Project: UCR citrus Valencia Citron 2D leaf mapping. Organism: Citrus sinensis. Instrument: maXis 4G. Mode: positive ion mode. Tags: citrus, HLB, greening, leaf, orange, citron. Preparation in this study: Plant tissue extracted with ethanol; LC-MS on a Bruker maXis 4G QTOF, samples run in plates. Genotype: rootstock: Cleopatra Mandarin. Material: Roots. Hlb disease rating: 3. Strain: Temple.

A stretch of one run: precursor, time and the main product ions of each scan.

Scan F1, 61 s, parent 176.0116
84.958 86
87.041 47
106.991 100
130.965 44
134.032 67
140.945 51
145.023 58
156.934 49
156.966 56
158.001 93
159.000 35
162.050 63
176.012 98

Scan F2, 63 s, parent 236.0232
83.050 6
85.026 7
141.014 5
146.061 12
147.066 15
154.030 8
178.054 4
183.046 21
185.024 4
188.981 7
190.983 5
195.954 4
201.027 7
203.935 4
211.986 4
215.071 11
216.945 8
218.014 100
219.007 13
220.008 35
236.020 14

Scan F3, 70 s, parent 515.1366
127.040 8
187.021 3
199.970 3
205.044 12
219.007 4
245.027 4
276.997 5
283.007 7
294.938 4
311.902 5
331.009 4
354.074 4
355.066 5
384.078 5
387.138 3
397.078 3
429.130 10
437.067 5
447.033 4
453.140 5
471.149 28
472.132 4
495.016 6
496.048 4
497.040 5
513.052 5
513.582 4
515.137 100

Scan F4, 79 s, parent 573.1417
82.960 4
85.026 3
105.005 3
155.026 3
163.149 4
220.115 3
223.117 4
229.862 3
231.067 3
252.060 4
254.042 5
259.193 4
291.079 9
309.094 5
325.080 5
337.090 5
345.238 4
346.244 7
411.096 6
415.681 4
424.024 4
455.231 4
487.145 5
505.806 3
529.150 35
530.153 7
570.827 4
573.136 100

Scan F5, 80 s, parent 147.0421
84.961 15
103.070 9
105.031 13
112.115 25
119.049 43
121.031 15
127.076 13
128.041 8
128.064 6
130.004 20
131.066 10
132.066 12
133.069 17
147.041 100

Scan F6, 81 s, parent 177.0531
101.103 12
116.979 7
117.027 24
134.037 7
145.029 29
149.058 25
149.989 8
150.020 16
150.063 9
152.027 12
152.950 6
156.025 11
157.021 10
157.977 10
158.008 19
174.982 11
177.051 100

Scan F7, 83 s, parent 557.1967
146.059 11
159.091 6
188.070 100
189.075 10
205.096 86
206.100 14
555.137 12

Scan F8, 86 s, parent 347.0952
85.027 19
91.052 11
99.042 12
105.019 12
105.035 11
109.028 19
127.039 100
131.078 11
145.047 43
151.068 13
160.034 8
169.125 8
177.036 9
185.064 8
193.052 10
195.029 14
205.078 8
213.037 43
215.057 8
229.094 9
231.053 35
249.070 9
257.162 8
268.082 10
311.070 21
345.125 38
345.153 52
345.194 9

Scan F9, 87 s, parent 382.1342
85.027 10
107.048 10
129.103 11
130.083 10
147.044 12
163.011 12
169.122 100
202.085 11
207.183 14
213.045 12
219.038 13
219.104 10
220.093 37
221.082 14
221.129 10
249.064 10
259.101 12
274.063 10
274.217 10
301.060 12
313.147 10
339.032 15
343.142 13
347.097 14
362.254 18
365.062 18
365.102 14
380.261 14

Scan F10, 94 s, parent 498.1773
130.045 22
137.056 43
141.126 21
142.085 23
145.031 31
151.111 44
163.077 26
165.052 64
170.027 23
177.054 100
178.060 22
181.087 59
187.138 28
221.076 26
285.089 32
311.130 30
335.112 70
359.143 26
388.090 22
390.941 26
415.167 22
424.994 26
435.122 34
455.147 77
460.106 22
480.095 34
495.154 24
498.177 43

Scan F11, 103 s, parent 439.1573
81.072 5
123.044 5
145.028 12
177.055 50
185.045 6
190.090 6
195.115 6
209.075 5
216.103 8
243.070 6
254.100 5
258.108 22
276.122 10
280.111 14
295.782 6
296.112 6
297.185 5
352.882 5
360.111 6
378.863 7
387.072 6
388.415 6
400.795 5
415.122 5
420.119 9
422.189 8
437.201 11
439.158 100

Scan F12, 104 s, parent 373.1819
81.031 3
85.028 6
97.027 2
105.032 3
106.027 16
109.027 6
124.038 22
127.036 3
137.046 3
147.043 3
148.048 3
203.040 4
207.091 2
232.056 4
245.102 3
250.039 4
250.071 19
251.071 8
268.080 28
269.087 5
286.092 8
327.130 4
327.161 4
353.101 4
354.895 3
356.221 3
371.165 33
373.184 100

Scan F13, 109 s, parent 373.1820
128.059 3
145.027 10
145.049 4
146.050 2
163.043 3
177.054 19
179.058 3
191.073 4
195.041 3
195.064 2
196.067 5
232.065 4
248.126 8
249.078 4
256.043 2
266.084 3
294.066 3
298.105 2
299.099 2
311.088 4
322.078 3
327.161 8
347.039 3
351.082 3
368.216 3
371.099 2
371.164 20
373.183 100

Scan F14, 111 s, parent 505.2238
135.122 3
144.121 3
167.060 3
177.051 9
188.030 3
193.049 4
245.000 3
245.078 3
322.126 3
333.089 5
347.103 3
357.056 3
369.062 3
373.188 5
389.155 3
406.971 3
411.147 3
417.095 3
418.082 4
435.226 3
463.254 3
488.180 3
498.966 3
502.290 3
503.103 3
503.142 3
503.205 17
505.226 100

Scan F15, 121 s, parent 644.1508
149.025 17
177.056 18
205.048 21
207.064 35
275.055 18
319.082 33
325.064 21
355.081 43
409.096 41
415.081 19
429.050 35
435.053 21
453.040 22
459.053 27
461.089 19
471.045 18
487.120 48
489.068 25
509.111 34
527.102 42
561.096 26
607.157 20
611.144 35
625.179 51
629.148 100
630.153 30
641.178 23
644.156 68

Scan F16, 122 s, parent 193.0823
125.057 4
133.066 11
139.075 3
161.060 4
170.047 6
172.056 5
176.027 6
177.054 3
179.046 4
184.076 4
184.994 4
193.083 100

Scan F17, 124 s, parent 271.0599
91.055 4
120.080 100
121.085 6
146.060 9
162.089 8
166.083 21
172.076 6
188.069 17
196.059 6
202.054 8
202.083 17
206.081 32
207.085 8
209.045 5
220.062 16
222.051 8
224.098 5
228.061 6
230.078 7
238.076 19
240.051 13
241.057 6
246.037 8
249.068 8
252.083 13
254.065 5
264.053 25
271.060 63

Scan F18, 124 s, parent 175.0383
86.999 40
91.052 100
92.045 44
119.086 56
120.082 40
130.034 62
141.979 35
142.957 40
145.021 58
146.058 37
149.015 60
151.013 40
156.958 42
158.960 40
164.203 29
166.034 94
169.027 65
173.036 75

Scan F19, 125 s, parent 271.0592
120.079 69
121.084 5
127.042 6
144.082 17
147.063 7
149.006 5
159.997 5
166.085 21
172.075 21
174.086 6
182.085 6
188.064 10
202.049 16
202.086 30
206.081 39
207.085 5
216.101 7
220.064 15
226.086 6
234.074 12
237.070 14
238.068 10
240.054 8
249.070 7
252.080 13
253.089 10
256.132 25
271.061 100

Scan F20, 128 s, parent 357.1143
105.014 5
119.048 4
133.024 5
145.062 6
149.060 5
177.061 8
179.073 4
180.075 5
192.069 8
197.125 7
201.052 14
203.074 5
225.122 4
238.986 4
243.060 4
263.134 6
265.090 4
270.084 5
278.071 4
300.132 4
300.248 5
303.051 4
315.075 5
344.079 6
355.112 5
355.152 11
355.227 9
357.118 100

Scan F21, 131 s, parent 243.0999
81.066 11
95.086 11
98.972 11
115.049 12
127.037 12
131.049 30
137.134 11
145.051 11
145.070 11
153.074 12
157.067 11
163.992 12
169.086 13
172.039 12
189.054 22
193.041 11
195.025 11
195.101 11
201.936 11
203.002 11
204.093 11
222.066 14
231.085 14
232.048 14
235.738 11
237.015 12
241.184 11
243.102 100

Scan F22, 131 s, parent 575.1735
135.123 5
145.029 8
149.092 4
165.090 5
166.066 5
170.083 4
177.054 13
182.034 5
207.088 5
251.092 10
291.056 4
308.198 4
324.068 6
337.109 5
341.055 4
355.117 4
380.120 4
391.103 5
413.157 9
420.940 4
449.121 5
465.166 5
496.216 7
551.930 6
571.206 5
572.294 4
573.232 6
575.175 100

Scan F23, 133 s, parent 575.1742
100.946 3
151.036 3
177.050 5
204.070 3
207.065 4
216.067 3
225.029 3
236.994 3
253.073 3
259.095 3
319.156 3
325.130 3
337.102 4
341.094 3
345.240 3
363.133 3
373.114 4
378.092 4
413.117 3
465.149 3
489.110 4
499.101 3
544.671 3
572.183 13
572.224 5
572.287 4
573.261 6
575.176 100

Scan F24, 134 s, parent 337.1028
91.052 68
117.036 7
127.039 84
128.048 9
129.019 9
138.055 7
150.015 6
167.034 6
173.058 10
175.150 8
177.056 17
189.035 11
201.046 7
205.087 7
209.046 14
225.004 9
231.045 17
231.098 7
242.927 7
272.005 8
272.065 13
286.072 8
287.064 7
294.913 11
306.112 14
310.029 8
319.077 9
337.102 100

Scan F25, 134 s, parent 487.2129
173.885 5
177.030 8
177.053 19
185.093 5
189.011 6
201.051 6
201.087 5
205.056 6
213.056 8
227.121 5
231.068 6
243.046 5
249.108 13
251.139 8
259.090 9
261.046 7
265.149 10
281.117 6
289.063 8
305.230 6
319.085 6
327.078 9
335.090 6
363.106 5
399.155 8
451.161 6
484.149 6
487.216 100

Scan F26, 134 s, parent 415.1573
85.028 22
116.981 21
120.080 13
125.055 33
149.094 100
150.097 14
167.062 13
177.055 22
190.075 14
198.084 16
219.173 14
223.077 15
236.068 19
260.041 15
276.059 14
318.054 15
325.034 14
332.079 14
362.271 14
365.130 14
366.841 14
371.178 15
376.096 13
394.689 19
397.154 17
403.133 15
413.125 19
413.208 55

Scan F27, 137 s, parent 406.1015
87.043 8
121.029 7
127.039 9
153.018 11
184.957 6
196.078 6
219.018 11
224.058 7
237.024 7
250.038 7
260.042 8
261.053 20
270.056 9
273.093 8
303.067 8
303.090 6
320.103 17
325.064 7
334.055 8
341.068 6
354.094 6
359.026 8
359.064 10
377.054 11
389.148 6
395.066 17
401.059 7
406.102 100

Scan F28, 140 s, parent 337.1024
163.033 11
175.035 10
177.052 15
181.047 24
184.997 11
200.999 10
201.051 9
202.047 14
206.024 16
207.067 11
224.042 13
226.122 11
254.156 10
259.093 10
269.709 13
272.067 13
290.077 13
292.057 14
301.139 9
307.066 9
310.752 15
312.885 13
316.082 11
317.057 11
317.092 12
324.036 9
328.084 11
337.102 100

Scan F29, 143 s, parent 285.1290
129.090 6
132.962 6
143.001 7
149.120 6
156.100 6
158.106 5
165.070 4
165.095 5
178.131 5
181.054 7
182.051 7
198.928 4
200.029 4
207.013 5
219.026 7
226.045 6
239.048 5
240.064 13
244.092 9
247.076 5
249.143 6
251.067 6
252.051 6
254.060 6
258.094 7
263.055 5
279.041 5
285.131 100

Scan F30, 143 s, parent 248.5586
124.990 5
143.003 6
151.037 100
152.038 5
158.996 7
161.011 12
179.021 15
185.012 15
203.023 29
221.031 19
227.098 5
237.052 45
238.054 11
246.054 31

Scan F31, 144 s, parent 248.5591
78.987 8
98.975 8
99.042 10
108.019 8
124.988 8
143.001 9
151.000 10
151.037 100
161.011 18
162.057 9
177.014 8
179.000 10
181.049 17
185.020 14
187.075 15
191.012 7
192.135 7
202.109 10
203.021 65
219.013 8
221.033 45
228.101 11
229.072 12
229.767 9
236.066 11
237.019 22
237.049 32
246.059 41

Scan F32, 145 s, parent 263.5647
101.062 5
124.991 5
143.000 12
158.999 5
161.012 10
171.064 6
179.020 6
181.012 5
181.049 100
185.010 8
187.095 18
203.021 20
221.031 15
245.032 7
245.138 10
252.060 24
261.062 23
262.061 6

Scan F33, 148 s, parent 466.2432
81.072 10
93.068 16
95.085 7
107.048 10
121.066 47
121.099 34
131.075 6
135.073 8
138.089 35
145.047 12
149.098 17
167.105 11
177.053 7
181.047 10
191.076 8
207.068 12
225.048 7
226.081 8
287.048 10
303.040 7
303.087 6
307.117 7
312.152 6
360.078 7
448.230 41
449.230 7
455.658 6
466.245 100

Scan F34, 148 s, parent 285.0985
131.001 12
131.094 13
133.100 19
159.032 12
173.056 14
173.130 12
177.006 17
177.118 13
185.061 13
189.047 18
199.106 19
203.020 13
205.025 13
211.102 17
221.036 12
221.075 14
233.073 48
234.066 14
242.079 100
243.079 19
244.931 14
247.128 17
251.083 30
255.212 18
262.949 18
267.080 16
276.076 13
285.102 83

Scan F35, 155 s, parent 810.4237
138.104 3
145.045 6
167.067 4
177.035 3
177.050 3
181.052 3
185.038 3
193.149 3
195.067 3
207.064 5
249.111 3
264.069 3
307.091 4
341.146 4
347.077 12
369.123 4
372.157 3
430.150 3
491.130 4
525.259 3
561.165 4
694.376 3
807.199 22
807.271 3
808.124 3
808.205 11
808.282 5
810.426 100

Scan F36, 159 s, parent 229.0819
79.053 3
93.068 7
107.082 3
112.986 3
117.070 4
127.036 4
131.047 5
133.045 2
134.995 3
135.113 3
142.078 2
159.043 7
170.072 3
173.062 6
174.023 3
175.040 19
176.042 3
177.007 6
187.074 10
191.022 4
198.043 3
201.051 10
213.051 14
214.062 7
219.028 3
219.103 3
220.994 4
229.084 100

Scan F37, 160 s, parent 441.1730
121.065 3
127.039 9
137.060 6
147.042 5
159.035 4
182.041 5
188.070 4
190.020 3
191.139 5
231.051 7
258.114 5
259.113 8
277.129 7
298.097 4
315.140 4
355.166 3
356.188 5
372.131 3
380.427 5
397.192 9
400.106 6
420.135 4
422.081 5
423.152 5
425.033 4
439.166 6
439.225 11
441.175 100

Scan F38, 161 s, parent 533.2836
119.044 4
147.045 7
157.038 5
160.075 13
175.037 45
205.132 5
207.064 100
208.067 22
325.106 6
351.105 14
352.111 4
369.120 18
389.174 4
533.284 81

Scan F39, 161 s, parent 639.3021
151.038 29
156.093 13
162.068 15
167.067 13
177.128 16
195.113 23
203.105 14
207.065 35
290.204 14
307.095 12
315.148 16
325.106 37
325.183 14
326.111 24
333.063 39
355.126 14
355.223 20
369.206 13
380.192 15
393.239 21
428.253 20
439.241 29
445.260 26
457.256 44
475.264 100
476.268 31
488.190 13
579.261 13

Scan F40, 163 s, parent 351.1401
119.014 7
123.143 11
127.005 7
173.017 14
175.036 28
207.064 11
224.070 7
245.038 12
247.128 62
261.042 7
265.142 19
271.057 100
272.067 7
290.063 8
295.150 8
299.020 8
309.066 13
317.064 7
318.065 28
325.053 7
327.016 11
327.078 14
329.017 7
332.101 10
333.078 8
341.068 83
349.145 15
351.143 85

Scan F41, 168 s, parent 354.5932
153.021 27
157.068 16
161.007 18
173.059 15
177.053 43
186.006 12
187.030 24
189.066 14
201.016 14
201.056 40
213.056 12
219.013 19
219.070 12
237.031 13
250.019 16
253.052 20
269.031 17
277.085 24
280.910 12
303.082 76
305.079 24
325.082 40
326.074 25
331.055 12
334.083 41
343.047 12
343.088 100
347.068 12

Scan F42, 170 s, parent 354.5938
85.029 28
105.031 19
137.058 36
152.043 15
153.020 31
158.997 15
177.049 34
189.062 16
201.052 43
203.020 17
205.063 17
207.072 15
243.046 16
244.999 19
245.061 26
249.090 16
250.996 16
274.053 15
295.094 18
303.087 60
304.086 15
308.107 21
324.067 15
325.080 55
334.087 100
337.116 16
343.087 65
344.085 33

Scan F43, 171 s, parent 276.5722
116.988 8
119.048 8
124.987 7
143.000 10
147.042 22
158.993 6
161.013 15
175.038 52
179.017 6
179.068 6
185.010 15
201.045 6
203.020 26
207.064 100
208.066 13
213.041 13
221.031 28
222.044 31
231.054 8
234.952 5
256.060 64
256.253 5
263.031 7
265.066 20

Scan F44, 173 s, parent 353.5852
105.073 45
129.056 31
137.066 53
149.050 31
167.067 99
175.041 35
201.050 37
208.064 45
215.071 36
219.035 31
235.072 31
235.985 43
239.027 31
239.061 33
239.084 40
256.098 35
265.082 35
288.157 42
290.064 35
291.041 31
293.088 33
294.039 47
301.068 51
306.078 33
313.064 42
333.071 100
337.078 42
351.083 35

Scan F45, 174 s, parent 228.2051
115.052 8
118.027 10
123.086 13
129.070 8
144.088 10
146.959 11
147.044 15
158.011 14
159.044 11
171.039 9
173.059 16
173.091 9
175.037 100
183.147 55
185.048 10
185.123 10
186.953 16
187.036 22
187.070 33
193.118 12
200.047 8
201.088 12
206.004 9
209.077 10
211.074 15
213.055 19
222.041 12
228.204 15

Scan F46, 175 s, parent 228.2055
120.053 8
127.074 8
139.999 11
147.040 9
149.061 8
156.144 11
158.013 8
158.996 9
159.040 12
162.005 8
168.072 8
172.043 9
175.041 46
176.045 11
181.082 8
182.870 10
183.149 100
187.042 8
189.051 19
201.090 10
204.014 14
212.073 11
214.056 15
215.061 9
221.082 11
222.024 24
224.040 8
228.207 42

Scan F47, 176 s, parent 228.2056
91.052 10
99.045 13
109.103 13
129.065 10
131.048 20
143.048 11
149.018 13
152.060 13
155.082 30
156.058 9
156.135 31
159.042 10
172.051 10
175.038 100
178.096 19
183.074 13
183.151 85
187.040 17
187.070 18
194.078 10
204.025 11
209.116 15
211.101 16
213.053 25
214.062 22
221.042 9
222.029 11
225.092 10

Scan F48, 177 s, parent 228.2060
119.083 21
119.953 18
148.049 21
149.058 50
157.065 21
158.073 18
159.045 63
160.046 17
160.085 20
168.956 20
170.065 22
173.067 25
175.037 100
178.098 21
181.082 19
181.952 25
183.129 25
183.151 37
187.036 89
187.075 27
194.972 19
201.053 39
204.968 29
210.080 18
212.103 23
214.063 43
215.057 20
228.209 20

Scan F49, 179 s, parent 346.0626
98.976 7
120.077 7
128.988 8
145.024 15
147.065 9
148.048 12
158.998 9
167.077 9
175.027 16
177.004 8
177.054 15
182.044 8
207.064 9
230.908 11
237.034 7
254.122 9
261.030 13
271.917 8
289.032 9
290.131 8
315.314 10
324.062 14
325.273 8
331.043 11
332.054 100
334.074 14
344.095 8
346.065 85

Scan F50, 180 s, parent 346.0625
97.027 27
116.984 26
126.999 23
130.067 32
158.995 24
171.085 25
174.990 25
182.050 28
183.056 34
184.044 26
196.119 24
201.007 34
206.076 25
208.980 33
212.016 58
213.015 24
224.797 32
255.030 27
261.021 34
262.045 29
272.801 29
299.081 35
301.040 34
301.067 32
316.049 27
332.048 73
333.073 35
346.060 100

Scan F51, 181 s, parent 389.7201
86.096 9
130.064 3
132.079 1
141.103 2
159.087 2
167.069 1
169.103 1
179.071 2
195.108 2
207.106 1
237.030 2
237.132 2
254.161 3
298.163 2
305.667 1
333.181 2
333.678 1
340.205 6
340.704 4
349.143 1
351.216 4
354.206 8
354.702 3
375.723 16
376.229 6
381.209 2
381.701 2
389.721 100
